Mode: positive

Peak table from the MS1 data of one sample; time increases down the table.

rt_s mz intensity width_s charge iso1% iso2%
861 145.961 2.5e1 15 - - -
861 101.069 2.2e1 3 - - -
861 156.995 1.0e1 7 - - -
861 664.678 9.1e0 6 - - -
862 182.970 3.7e1 6 - - -
862 552.553 1.8e1 5 - - -
863 487.360 1.3e1 4 - - -
863 286.911 1.3e1 4 - - -
863 550.536 1.3e1 8 - - -
863 465.379 1.3e1 5 - - -
863 526.447 1.0e1 3 - - -
864 112.520 4.3e1 49 - - -
864 606.602 1.6e1 7 - - -
864 648.639 1.0e1 5 - - -
864 608.613 1.2e1 4 - - -
864 101.013 1.2e1 5 - - -
864 646.636 1.1e1 3 - - -
865 480.450 1.6e1 8 - - -
865 494.473 1.3e1 4 - - -
865 504.471 1.2e1 5 - - -
865 223.993 2.1e1 4 1 24 -
866 141.987 5.1e1 14 - - -
866 284.916 2.5e1 8 - - -
866 110.021 1.7e1 11 - - -
866 443.343 1.5e1 5 - - -
866 149.028 1.0e1 4 - - -
867 186.982 3.3e1 6 - - -
867 552.564 1.4e1 8 - - -
867 182.196 1.3e1 4 - - -
867 142.992 2.4e1 5 - - -
867 138.987 1.3e1 9 - - -
868 606.594 1.2e1 3 - - -
868 618.588 1.1e1 5 - - -
868 293.888 1.1e1 6 - - -
868 927.250 9.7e0 6 - - -
869 241.890 1.9e1 3 - - -
869 178.993 1.3e1 4 - - -
869 367.190 2.6e1 5 - - -
869 113.967 1.5e1 13 - - -
870 466.433 1.6e1 5 - - -
870 568.587 1.3e1 16 - - -
870 630.601 1.1e1 5 - - -
870 564.558 1.0e1 8 - - -
871 576.547 1.2e1 3 - - -
871 125.975 1.2e1 5 - - -
871 532.479 1.0e1 6 - - -
871 546.501 1.0e1 4 - - -
871 144.986 1.7e1 12 - - -
871 586.525 9.6e0 3 - - -
872 245.887 2.6e1 7 - - -
872 140.996 4.9e1 12 - - -
872 424.369 1.4e1 2 - - -
872 571.466 9.6e0 4 - - -
873 606.609 1.4e1 7 - - -
873 338.346 1.2e1 5 - - -
873 538.537 1.0e1 4 - - -
873 142.998 1.6e1 7 - - -
873 338.338 1.6e1 5 - - -
873 635.640 9.1e0 2 - - -
873 149.031 9.1e0 4 - - -
874 646.642 1.0e1 4 - - -
874 554.572 1.5e1 11 - - -
874 311.260 1.4e1 9 - - -
875 286.907 1.3e1 4 - - -
875 634.638 1.2e1 6 - - -
875 624.653 1.1e1 4 - - -
875 145.963 2.9e1 4 - - -
875 594.594 1.3e1 8 - - -
875 526.536 1.2e1 6 - - -
876 630.601 9.1e0 4 - - -
877 141.989 4.3e1 4 - - -
877 137.968 1.4e1 8 - - -
877 550.545 1.0e1 4 - - -
877 778.535 2.1e1 3 - - -
877 636.640 1.3e1 3 - - -
877 101.011 1.1e1 6 - - -
878 651.655 1.4e1 5 - - -
878 546.509 1.2e1 4 - - -
879 241.888 1.9e1 6 - - -
879 520.493 1.4e1 8 - - -
879 380.336 1.0e1 10 - - -
879 245.885 3.4e1 5 - - -
879 596.615 1.5e1 5 - - -
879 592.592 1.1e1 4 - - -
879 634.647 1.0e1 4 - - -
880 654.336 1.8e1 2 - - -
880 466.266 1.3e1 6 - - -
880 117.964 1.1e1 4 - - -
880 608.618 1.7e1 4 - - -
880 270.102 1.6e1 5 - - -
880 575.538 1.0e1 4 - - -
880 582.607 9.1e0 4 - - -
881 186.985 3.4e1 15 - - -
881 401.294 1.0e1 3 - - -
881 538.541 1.5e1 5 - - -
881 540.555 1.5e1 4 - - -
882 620.625 1.3e1 8 - - -
882 291.901 1.1e1 4 - - -
882 548.527 1.4e1 11 - - -
882 574.523 1.0e1 4 - - -
883 552.545 1.9e1 3 - - -
883 453.798 1.4e1 7 - - -
883 779.544 1.2e1 5 - - -
883 662.655 1.1e1 3 - - -
883 644.620 1.1e1 9 - - -
883 490.449 1.0e1 6 - - -
883 165.997 2.3e1 7 - - -
883 505.258 1.4e1 8 - - -
884 141.987 4.4e1 4 - - -
884 494.475 1.8e1 12 - - -
884 636.655 1.7e1 6 - - -
884 158.971 1.4e1 6 - - -
884 650.652 1.1e1 5 - - -
884 447.256 3.9e1 4 1 38 -
884 465.272 3.8e1 7 - - -
884 508.506 1.6e1 5 - - -
884 610.632 1.6e1 8 - - -
884 244.889 1.4e1 5 - - -
884 554.574 1.2e1 3 - - -
885 608.611 1.7e1 3 - - -
885 138.984 1.6e1 9 - - -
885 149.021 1.0e1 6 - - -
885 532.496 1.0e1 5 - - -
886 223.994 2.3e1 19 - - -
886 138.980 1.4e1 6 - - -
886 607.599 1.1e1 5 - - -
886 564.553 1.7e1 4 - - -
887 482.472 1.9e1 5 - - -
887 100.962 1.0e1 7 - - -
887 284.919 3.3e1 11 - - -
887 510.508 2.6e1 9 - - -
887 539.194 1.9e1 10 - - -
887 541.201 1.8e1 4 - - -
887 568.597 1.3e1 4 - - -
887 591.567 1.0e1 4 - - -
888 465.264 4.0e1 12 - - -
888 590.573 2.0e1 7 - - -
888 660.648 1.4e1 6 - - -
888 244.883 1.3e1 3 - - -
888 157.000 1.3e1 5 - - -
888 674.674 1.1e1 8 - - -
888 506.463 2.0e1 4 - - -
888 616.580 1.8e1 5 - - -
888 646.644 1.3e1 6 - - -
888 558.484 1.1e1 8 - - -
889 622.636 2.0e1 8 - - -
889 114.017 1.4e1 13 - - -
889 520.488 2.2e1 5 - - -
889 663.658 1.2e1 4 - - -
889 246.881 1.0e1 4 - - -
890 562.533 2.0e1 10 - - -
890 147.953 1.0e1 6 - - -
890 145.961 3.2e1 9 - - -
890 630.607 1.8e1 6 - - -
890 286.910 1.7e1 8 - - -
890 549.506 1.6e1 7 - - -
890 604.584 1.6e1 5 - - -
890 539.543 9.6e0 5 - - -
891 144.982 2.4e1 5 - - -
891 482.472 2.0e1 4 - - -
891 715.195 1.4e1 5 - - -
891 454.448 1.3e1 6 - - -
891 338.356 1.2e1 4 - - -
891 570.500 9.1e0 5 - - -
891 566.563 2.4e1 11 - - -
891 506.482 2.0e1 7 - - -
891 602.579 1.4e1 5 - - -
892 284.914 3.6e1 7 - - -
892 606.600 2.8e1 2 - - -
892 465.267 2.3e1 4 - - -
892 565.580 1.6e1 6 - - -
892 283.284 1.5e1 5 - - -
892 576.545 1.9e1 10 - - -
892 650.656 1.7e1 4 - - -
892 492.466 1.5e1 5 - - -
892 311.264 1.5e1 5 - - -
892 270.101 1.1e1 3 - - -
893 245.887 4.3e1 15 - - -
893 494.484 2.4e1 9 - - -
893 241.889 2.3e1 12 - - -
893 508.492 1.9e1 4 - - -
893 636.646 1.4e1 5 - - -
893 102.131 1.2e1 10 - - -
893 484.498 1.1e1 4 - - -
894 580.586 2.3e1 7 - - -
894 646.635 2.1e1 6 - - -
894 535.506 1.2e1 9 - - -
894 567.569 1.0e1 4 - - -
894 578.573 2.5e1 4 - - -
894 544.495 1.7e1 5 - - -
894 124.968 1.2e1 5 - - -
895 550.537 2.4e1 16 - - -
895 447.254 1.9e1 5 - - -
895 593.603 1.3e1 4 - - -
895 478.444 1.1e1 7 - - -
895 577.565 1.0e1 6 - - -
895 658.644 9.1e0 4 - - -
895 512.529 1.5e1 5 - - -
895 137.966 1.2e1 8 - - -
896 522.503 2.5e1 11 - - -
